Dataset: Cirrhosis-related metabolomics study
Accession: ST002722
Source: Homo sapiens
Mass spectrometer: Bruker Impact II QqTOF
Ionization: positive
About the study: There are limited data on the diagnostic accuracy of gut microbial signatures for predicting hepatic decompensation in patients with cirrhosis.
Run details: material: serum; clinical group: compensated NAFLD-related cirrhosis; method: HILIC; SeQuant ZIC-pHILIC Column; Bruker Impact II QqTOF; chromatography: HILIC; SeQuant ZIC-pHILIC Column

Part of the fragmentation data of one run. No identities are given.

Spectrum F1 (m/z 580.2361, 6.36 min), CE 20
dominant [above 60% of base peak] at m/z 271.2059	289.2145	524.3707.

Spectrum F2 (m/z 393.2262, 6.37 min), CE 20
minor [5-25%] at m/z 85.1014	98.9839.
major [25-60%] at m/z 71.0855.
dominant [above 60% of base peak] at m/z 155.0098.

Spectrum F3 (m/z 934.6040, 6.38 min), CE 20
trace [below 5%] at m/z 523.3616.
minor [5-25%] at m/z 498.3479	522.3567	525.3765.
major [25-60%] at m/z 497.3437	524.3719.
dominant [above 60% of base peak] at m/z 496.3401.

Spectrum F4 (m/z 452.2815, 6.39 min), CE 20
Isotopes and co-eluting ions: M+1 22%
minor [5-25%] at m/z 81.0700	95.0859	98.9841	109.1015	173.0201	245.2252	265.2510	313.2751	338.2785	340.2935	418.2447	420.2606.
major [25-60%] at m/z 263.2359	339.2895	419.2565.
dominant [above 60% of base peak] at m/z 155.0092	337.2747	417.2410.

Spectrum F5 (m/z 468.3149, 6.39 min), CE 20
trace [below 5%] at m/z 105.1092	155.0091	185.0760	450.2948	466.3282.
minor [5-25%] at m/z 313.2731	393.2395.
dominant [above 60% of base peak] at m/z 104.1073	184.0718	468.3093.

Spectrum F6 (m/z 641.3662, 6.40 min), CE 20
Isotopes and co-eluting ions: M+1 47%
minor [5-25%] at m/z 415.3145.
major [25-60%] at m/z 431.2991	449.3129	450.3236	624.3378.
dominant [above 60% of base peak] at m/z 430.2960	432.3121	448.3053.

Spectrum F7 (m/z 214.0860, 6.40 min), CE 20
minor [5-25%] at m/z 121.0886	150.0892	152.1002.
major [25-60%] at m/z 136.0752.
dominant [above 60% of base peak] at m/z 151.0980.

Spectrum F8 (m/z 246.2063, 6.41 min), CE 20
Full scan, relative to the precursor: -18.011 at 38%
dominant [above 60% of base peak] at m/z 246.2063.

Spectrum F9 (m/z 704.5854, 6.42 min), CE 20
minor [5-25%] at m/z 185.0759	702.5639.
major [25-60%] at m/z 704.5814.
dominant [above 60% of base peak] at m/z 184.0721.

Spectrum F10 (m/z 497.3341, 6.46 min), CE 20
trace [below 5%] at m/z 478.3304.
minor [5-25%] at m/z 185.0759.
dominant [above 60% of base peak] at m/z 104.1071	184.0721.

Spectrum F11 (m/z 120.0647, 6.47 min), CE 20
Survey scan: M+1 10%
dominant [above 60% of base peak] at m/z 120.0652.

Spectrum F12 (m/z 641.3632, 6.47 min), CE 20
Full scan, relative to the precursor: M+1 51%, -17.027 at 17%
minor [5-25%] at m/z 104.1068	414.3038	433.3184	625.3434	626.3483	641.3635.
major [25-60%] at m/z 431.2968	432.3102	449.3087	450.3246	624.3376.
dominant [above 60% of base peak] at m/z 430.2951	448.3056.

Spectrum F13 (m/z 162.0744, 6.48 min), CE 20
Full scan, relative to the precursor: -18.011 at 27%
dominant [above 60% of base peak] at m/z 100.0765	162.0748.

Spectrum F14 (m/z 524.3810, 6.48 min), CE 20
trace [below 5%] at m/z 105.1115.
minor [5-25%] at m/z 185.0759	506.3612.
major [25-60%] at m/z 522.3560.
dominant [above 60% of base peak] at m/z 104.1070	184.0720.

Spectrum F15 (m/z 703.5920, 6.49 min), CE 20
minor [5-25%] at m/z 185.0752	701.5633.
dominant [above 60% of base peak] at m/z 184.0721.

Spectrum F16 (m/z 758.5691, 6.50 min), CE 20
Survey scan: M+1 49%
dominant [above 60% of base peak] at m/z 184.0724	758.5708.

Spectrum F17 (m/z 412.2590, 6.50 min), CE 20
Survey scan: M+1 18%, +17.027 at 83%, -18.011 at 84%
major [25-60%] at m/z 98.9855	314.2787	393.2396.
dominant [above 60% of base peak] at m/z 155.0099	313.2721.

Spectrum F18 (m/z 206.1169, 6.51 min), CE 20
dominant [above 60% of base peak] at m/z 206.1171.

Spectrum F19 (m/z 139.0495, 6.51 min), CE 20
dominant [above 60% of base peak] at m/z 139.0493.

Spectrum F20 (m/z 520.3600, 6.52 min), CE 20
trace [below 5%] at m/z 506.3607.
dominant [above 60% of base peak] at m/z 104.1073	184.0721.

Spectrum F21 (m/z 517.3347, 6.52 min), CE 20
minor [5-25%] at m/z 86.0973	459.2516	502.3297.
dominant [above 60% of base peak] at m/z 104.1074	184.0717.

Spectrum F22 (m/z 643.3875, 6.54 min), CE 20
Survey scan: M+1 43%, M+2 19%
minor [5-25%] at m/z 451.3260	627.3531.
major [25-60%] at m/z 414.3006	415.3079	431.3024	433.3181	449.3103	450.3238	624.3376	625.3433	626.3512	643.3811.
dominant [above 60% of base peak] at m/z 430.2962	432.3120	448.3064.

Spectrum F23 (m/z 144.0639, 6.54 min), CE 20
dominant [above 60% of base peak] at m/z 98.0603.

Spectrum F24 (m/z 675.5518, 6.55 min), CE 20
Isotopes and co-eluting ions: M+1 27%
minor [5-25%] at m/z 616.1773.
dominant [above 60% of base peak] at m/z 184.0722.

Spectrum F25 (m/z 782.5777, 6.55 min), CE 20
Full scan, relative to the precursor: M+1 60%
major [25-60%] at m/z 782.5737.
dominant [above 60% of base peak] at m/z 184.0719.

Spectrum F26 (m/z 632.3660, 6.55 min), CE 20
dominant [above 60% of base peak] at m/z 632.3665.

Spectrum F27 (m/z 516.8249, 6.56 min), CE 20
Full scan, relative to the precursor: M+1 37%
minor [5-25%] at m/z 86.0968	459.2470	502.3315	510.3189	516.8302.
dominant [above 60% of base peak] at m/z 104.1072	184.0719.

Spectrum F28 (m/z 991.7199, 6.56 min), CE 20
minor [5-25%] at m/z 599.4413	989.6567.
major [25-60%] at m/z 497.3458.
dominant [above 60% of base peak] at m/z 496.3388.

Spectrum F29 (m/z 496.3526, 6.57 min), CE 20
trace [below 5%] at m/z 478.3302.
minor [5-25%] at m/z 185.0762.
dominant [above 60% of base peak] at m/z 104.1071	184.0721.

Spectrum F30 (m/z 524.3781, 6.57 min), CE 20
trace [below 5%] at m/z 105.1110.
minor [5-25%] at m/z 185.0766	506.3607	522.3563.
dominant [above 60% of base peak] at m/z 104.1072	184.0721	524.3714.

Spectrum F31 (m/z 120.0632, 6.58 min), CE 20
dominant [above 60% of base peak] at m/z 120.0655.

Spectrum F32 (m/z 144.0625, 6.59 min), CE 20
dominant [above 60% of base peak] at m/z 98.0600.

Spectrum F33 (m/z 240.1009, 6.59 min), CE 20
dominant [above 60% of base peak] at m/z 240.1010.

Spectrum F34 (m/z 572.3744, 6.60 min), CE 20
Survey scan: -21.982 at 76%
major [25-60%] at m/z 184.0737.
dominant [above 60% of base peak] at m/z 556.2621	565.3574	565.8616	570.3541.

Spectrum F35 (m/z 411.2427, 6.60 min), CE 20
major [25-60%] at m/z 71.0855	98.9850	393.2393.
dominant [above 60% of base peak] at m/z 155.0094	313.2732.

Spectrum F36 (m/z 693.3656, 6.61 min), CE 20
major [25-60%] at m/z 464.2814	518.3146.
dominant [above 60% of base peak] at m/z 462.2684	480.2767	481.2854.

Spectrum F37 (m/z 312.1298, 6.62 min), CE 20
dominant [above 60% of base peak] at m/z 180.0874.

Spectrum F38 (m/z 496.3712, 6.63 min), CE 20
trace [below 5%] at m/z 478.3298.
minor [5-25%] at m/z 185.0760.
dominant [above 60% of base peak] at m/z 104.1070	184.0720.

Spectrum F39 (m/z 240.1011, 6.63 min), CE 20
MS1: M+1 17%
dominant [above 60% of base peak] at m/z 240.1002.

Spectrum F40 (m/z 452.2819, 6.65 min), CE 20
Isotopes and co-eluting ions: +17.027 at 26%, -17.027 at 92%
minor [5-25%] at m/z 81.0700	95.0854	109.1008	121.1004	173.0199	245.2239	264.2387	265.2511	338.2768	340.2916	418.2428.
major [25-60%] at m/z 98.9839	263.2363	339.2890	417.2406	419.2549.
dominant [above 60% of base peak] at m/z 155.0091	337.2738.

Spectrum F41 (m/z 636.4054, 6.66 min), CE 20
dominant [above 60% of base peak] at m/z 627.8982	628.3920.

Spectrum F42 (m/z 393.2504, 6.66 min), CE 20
minor [5-25%] at m/z 71.0859	98.9845.
dominant [above 60% of base peak] at m/z 155.0093.

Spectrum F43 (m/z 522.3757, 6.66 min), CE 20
trace [below 5%] at m/z 105.1111.
minor [5-25%] at m/z 185.0766	506.3605	520.3394.
dominant [above 60% of base peak] at m/z 104.1073	184.0723.

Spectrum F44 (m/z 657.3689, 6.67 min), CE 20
major [25-60%] at m/z 89.0592	465.3120	640.3369.
dominant [above 60% of base peak] at m/z 413.3047	431.3185	464.2988.

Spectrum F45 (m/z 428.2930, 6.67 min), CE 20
trace [below 5%] at m/z 81.0700	83.0857	109.1009	391.2261.
minor [5-25%] at m/z 71.0854	85.1010	95.0851	98.9840	173.0187	239.2349	311.2593	314.2779	394.2452.
major [25-60%] at m/z 155.0096.
dominant [above 60% of base peak] at m/z 313.2737	393.2410.

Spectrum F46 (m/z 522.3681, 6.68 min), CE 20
trace [below 5%] at m/z 105.1108	506.3603.
minor [5-25%] at m/z 185.0760	520.3401.
dominant [above 60% of base peak] at m/z 104.1072	184.0721.

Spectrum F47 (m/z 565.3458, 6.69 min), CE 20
dominant [above 60% of base peak] at m/z 104.1071	184.0707.

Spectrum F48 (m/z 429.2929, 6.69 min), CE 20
trace [below 5%] at m/z 83.0859	109.1019.
minor [5-25%] at m/z 71.0858	81.0698	85.1009	95.0851	98.9841	173.0195	239.2359	314.2781	394.2456.
major [25-60%] at m/z 155.0094.
dominant [above 60% of base peak] at m/z 313.2739	393.2403.

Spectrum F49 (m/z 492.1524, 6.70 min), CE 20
trace [below 5%] at m/z 86.0965.
minor [5-25%] at m/z 478.3297.
dominant [above 60% of base peak] at m/z 104.1071	184.0719.

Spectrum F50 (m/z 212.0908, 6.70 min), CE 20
dominant [above 60% of base peak] at m/z 136.0749	151.0985	212.0933.

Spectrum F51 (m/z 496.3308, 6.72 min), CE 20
trace [below 5%] at m/z 478.3304.
minor [5-25%] at m/z 185.0763.
dominant [above 60% of base peak] at m/z 104.1070	184.0720.

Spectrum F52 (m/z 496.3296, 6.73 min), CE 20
trace [below 5%] at m/z 478.3291.
minor [5-25%] at m/z 185.0756.
dominant [above 60% of base peak] at m/z 104.1069	184.0718.

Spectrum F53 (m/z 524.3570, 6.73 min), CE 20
minor [5-25%] at m/z 105.1111	185.0757	506.3605.
major [25-60%] at m/z 522.3559.
dominant [above 60% of base peak] at m/z 104.1070	184.0719.

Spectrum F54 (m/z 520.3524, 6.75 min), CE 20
trace [below 5%] at m/z 86.0960	506.3607.
dominant [above 60% of base peak] at m/z 104.1071	184.0718.

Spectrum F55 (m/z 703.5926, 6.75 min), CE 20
trace [below 5%] at m/z 683.9283.
minor [5-25%] at m/z 185.0756	701.5615.
dominant [above 60% of base peak] at m/z 184.0719.

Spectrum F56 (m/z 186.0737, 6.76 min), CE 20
dominant [above 60% of base peak] at m/z 128.0702.

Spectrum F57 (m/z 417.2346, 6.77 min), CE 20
dominant [above 60% of base peak] at m/z 155.0096.

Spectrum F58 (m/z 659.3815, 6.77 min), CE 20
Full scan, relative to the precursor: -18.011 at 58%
major [25-60%] at m/z 430.2926	432.3170	448.3085	449.3149	464.2979	466.3229	467.3350	496.3380	640.3377	642.3462	643.3596	659.3770.
dominant [above 60% of base peak] at m/z 413.3046	431.3148.

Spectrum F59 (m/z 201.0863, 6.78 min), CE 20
dominant [above 60% of base peak] at m/z 84.0443.

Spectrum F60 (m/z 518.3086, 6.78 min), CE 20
trace [below 5%] at m/z 502.3271.
minor [5-25%] at m/z 459.2508	504.3479.
dominant [above 60% of base peak] at m/z 104.1071	184.0716.

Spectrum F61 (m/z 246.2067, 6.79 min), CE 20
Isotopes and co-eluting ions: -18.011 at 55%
dominant [above 60% of base peak] at m/z 246.2049.

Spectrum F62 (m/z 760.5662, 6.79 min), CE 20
minor [5-25%] at m/z 743.4363.
dominant [above 60% of base peak] at m/z 184.0719	758.5697.

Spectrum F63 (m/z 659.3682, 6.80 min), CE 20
minor [5-25%] at m/z 432.3185	467.3341	643.3454.
major [25-60%] at m/z 430.2936	448.3044	449.3134	464.3008	466.3171	642.3473	659.3734.
dominant [above 60% of base peak] at m/z 413.3037	431.3117.

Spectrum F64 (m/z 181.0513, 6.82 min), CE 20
dominant [above 60% of base peak] at m/z 69.0330.

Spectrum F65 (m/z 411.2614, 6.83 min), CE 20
major [25-60%] at m/z 393.2406.
dominant [above 60% of base peak] at m/z 155.0090	313.2743.

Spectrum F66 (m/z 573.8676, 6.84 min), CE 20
dominant [above 60% of base peak] at m/z 565.3560	566.3624	572.3665.

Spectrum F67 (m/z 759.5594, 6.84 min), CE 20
minor [5-25%] at m/z 185.0743	744.4481.
dominant [above 60% of base peak] at m/z 184.0717.

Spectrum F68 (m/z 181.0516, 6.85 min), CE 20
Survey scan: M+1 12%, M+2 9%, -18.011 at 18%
dominant [above 60% of base peak] at m/z 69.0335.

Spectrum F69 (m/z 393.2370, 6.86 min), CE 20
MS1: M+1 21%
major [25-60%] at m/z 393.2417.
dominant [above 60% of base peak] at m/z 155.0090.

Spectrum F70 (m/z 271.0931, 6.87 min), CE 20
dominant [above 60% of base peak] at m/z 139.0490.

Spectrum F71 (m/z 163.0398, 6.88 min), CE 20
dominant [above 60% of base peak] at m/z 74.0606.

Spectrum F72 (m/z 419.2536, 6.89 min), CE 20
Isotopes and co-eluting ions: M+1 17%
dominant [above 60% of base peak] at m/z 155.0088.

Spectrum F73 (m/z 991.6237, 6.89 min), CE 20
minor [5-25%] at m/z 989.6713.
major [25-60%] at m/z 497.3430.
dominant [above 60% of base peak] at m/z 496.3390.

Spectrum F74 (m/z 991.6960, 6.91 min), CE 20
minor [5-25%] at m/z 989.6470.
major [25-60%] at m/z 497.3456.
dominant [above 60% of base peak] at m/z 496.3397.
